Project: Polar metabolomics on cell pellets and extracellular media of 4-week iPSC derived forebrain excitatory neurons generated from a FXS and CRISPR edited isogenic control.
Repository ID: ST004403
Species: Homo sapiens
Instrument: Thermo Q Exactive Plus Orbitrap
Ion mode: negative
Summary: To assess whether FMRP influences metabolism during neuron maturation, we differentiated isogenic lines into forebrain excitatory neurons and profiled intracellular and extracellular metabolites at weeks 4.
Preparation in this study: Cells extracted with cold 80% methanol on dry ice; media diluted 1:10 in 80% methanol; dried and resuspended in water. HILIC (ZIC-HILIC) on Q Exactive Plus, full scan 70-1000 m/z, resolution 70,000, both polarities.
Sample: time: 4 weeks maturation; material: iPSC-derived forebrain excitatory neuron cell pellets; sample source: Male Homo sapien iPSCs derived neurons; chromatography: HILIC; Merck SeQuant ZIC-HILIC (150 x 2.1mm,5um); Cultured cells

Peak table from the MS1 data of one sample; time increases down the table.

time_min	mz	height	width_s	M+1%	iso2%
13.03	156.077	1.1e5	20	-	-
13.03	253.077	7.6e4	23	-	-
13.03	235.079	1.5e5	24	4	-
13.05	98.023	4.3e5	51	-	-
13.05	195.086	4.0e5	25	-	-
13.05	121.028	3.9e5	38	-	-
13.05	143.107	3.6e5	32	-	-
13.05	80.964	3.1e5	35	-	-
13.05	178.059	1.5e5	22	-	-
13.05	315.046	9.6e4	21	-	-
13.05	301.051	8.7e4	23	-	-
13.05	195.050	6.8e4	49	-	-
13.05	136.098	6.3e4	25	-	-
13.07	293.064	1.9e5	23	-	-
13.07	174.954	1.3e5	166	-	-
13.10	145.051	4.9e5	13	7	8
13.10	91.029	3.8e5	17	-	-
13.10	131.035	3.2e5	7	-	-
13.10	122.035	3.1e5	20	-	-
13.10	136.051	2.5e5	22	-	-
13.10	130.040	2.3e5	13	-	-
13.10	157.051	2.1e5	17	-	-
13.10	159.067	1.8e5	20	-	-
13.10	74.992	1.7e5	19	-	-
13.10	93.008	1.6e5	12	-	-
13.10	107.024	1.4e5	16	-	-
13.10	108.019	1.4e5	14	-	-
13.10	186.078	1.4e5	14	-	-
13.10	147.067	1.3e5	14	-	-
13.10	172.062	1.2e5	13	-	-
13.10	187.062	1.2e5	20	-	-
13.10	149.046	1.1e5	13	-	-
13.10	160.051	1.1e5	14	-	-
13.10	177.077	9.3e4	20	-	-
13.10	146.035	9.3e4	14	-	-
13.10	173.046	9.2e4	20	-	-
13.10	202.073	8.9e4	19	-	-
13.10	116.024	8.4e4	17	-	-
13.10	164.046	8.0e4	14	-	-
13.10	216.089	7.5e4	17	-	-
13.10	213.084	7.1e4	23	-	-
13.10	120.019	7.1e4	9	-	-
13.10	174.101	6.7e4	20	-	-
13.10	158.046	6.6e4	13	-	-
13.10	150.030	6.2e4	14	-	-
13.10	190.073	6.1e4	19	-	-
13.10	183.067	5.9e4	6	-	-
13.10	228.089	5.7e4	10	-	-
13.10	204.089	5.6e4	20	-	-
13.12	404.105	5.3e4	23	-	-
13.15	173.957	2.0e5	163	-	-
13.19	272.884	8.8e4	51	-	-
13.24	115.075	5.1e5	44	-	-
13.32	76.969	4.7e5	6	-	-
13.34	131.035	1.4e5	10	-	-
13.36	136.949	9.8e4	177	-	-
13.39	78.958	4.5e5	13	-	-
13.39	91.029	4.0e5	20	-	-
13.39	136.051	3.0e5	15	-	-
13.39	131.035	2.5e5	4	-	-
13.39	112.936	2.4e5	12	-	-
13.39	189.078	1.5e5	7	-	-
13.39	93.008	1.4e5	6	-	-
13.39	160.051	1.2e5	13	-	-
13.39	202.073	1.2e5	15	-	-
13.39	114.018	9.4e4	13	-	-
13.39	149.046	9.0e4	13	-	-
13.39	201.078	8.7e4	7	-	-
13.39	216.089	7.8e4	15	-	-
13.39	190.073	6.9e4	15	-	-
13.39	174.067	6.0e4	13	-	-
13.41	74.992	1.8e5	16	-	-
13.49	118.950	8.4e4	191	-	-
13.51	166.054	3.8e5	28	-	-
13.51	131.035	1.5e5	10	-	-
13.51	136.961	7.8e4	182	-	-
13.53	114.018	7.3e4	6	-	-
13.58	198.936	5.7e4	146	-	-
13.61	260.893	5.2e4	55	-	-
13.65	114.018	6.2e4	9	-	-
13.68	115.075	5.1e5	6	-	-
13.68	176.941	1.1e5	186	-	-
13.70	91.029	2.8e5	10	-	-
13.73	121.028	4.0e5	17	-	-
13.73	158.943	1.5e5	214	-	-
13.73	131.035	1.1e5	9	-	-
13.78	114.018	6.3e4	9	-	-
13.82	75.007	3.6e5	23	-	-
13.82	80.964	3.6e5	31	-	-
13.85	143.107	3.8e5	36	-	-
13.87	74.023	3.5e5	20	-	-
13.87	91.029	2.5e5	10	-	-
13.90	131.035	1.5e5	6	-	-
13.90	139.975	5.7e4	312	-	-
13.90	216.934	5.6e4	124	-	-
13.90	128.071	5.3e4	150	-	-
13.92	74.992	1.9e5	31	-	-
13.92	136.050	1.8e5	7	-	-
13.92	114.018	8.8e4	6	-	-
13.97	78.958	3.7e5	16	-	-
